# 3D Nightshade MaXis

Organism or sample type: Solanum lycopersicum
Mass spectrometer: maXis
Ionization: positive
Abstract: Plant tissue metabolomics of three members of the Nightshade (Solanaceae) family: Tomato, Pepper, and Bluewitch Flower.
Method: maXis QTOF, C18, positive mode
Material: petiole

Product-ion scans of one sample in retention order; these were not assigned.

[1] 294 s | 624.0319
weak | 331.954, 393.970, 413.975, 415.971, 455.986, 475.992, 558.013, 624.032
medium | 477.988, 540.005
strong | 622.029

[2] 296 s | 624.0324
weak | 331.953, 393.970, 413.978, 455.986, 475.994, 558.016, 624.033
medium | 477.989, 540.006
strong | 622.029

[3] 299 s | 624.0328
weak | 393.970, 455.986, 475.991, 477.989, 558.014, 624.032
medium | 540.005
strong | 622.029

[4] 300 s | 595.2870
medium | 121.105, 123.119, 135.117, 161.135, 336.260
strong | 335.258

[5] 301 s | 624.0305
weak | 331.954, 393.970, 413.976, 455.985, 475.991, 558.016, 624.032
medium | 477.988, 540.005
strong | 622.028

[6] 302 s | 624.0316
weak | 331.954, 393.969, 413.975, 415.972, 455.986, 475.992, 541.005, 558.014, 624.032
medium | 477.988, 540.005
strong | 622.029

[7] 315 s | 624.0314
weak | 331.953, 393.969, 413.976, 415.972, 455.986, 475.992, 624.031
medium | 477.990, 540.005, 558.014
strong | 622.028

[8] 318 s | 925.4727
medium | 321.928, 341.929, 565.969, 677.973, 789.985, 790.980
strong | 922.008, 923.011, 925.469

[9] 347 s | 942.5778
weak | 105.112, 124.999, 186.080, 313.271, 459.251, 498.342
medium | 104.109, 185.079, 258.109, 478.327, 479.332, 497.342
strong | 184.074, 496.340

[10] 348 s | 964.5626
weak | 460.328
medium | 146.984, 313.274, 460.251, 461.259, 496.339, 519.320
strong | 104.108, 459.248, 518.319

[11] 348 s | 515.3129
weak | 180.960, 476.770
medium | 146.983, 184.071, 313.273, 460.245, 478.325, 485.774, 515.308
strong | 104.109, 459.247

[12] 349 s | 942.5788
weak | 258.110, 314.274, 479.335
medium | 104.108, 185.076, 313.267, 459.254, 478.329, 497.343, 498.342
strong | 184.074, 496.339
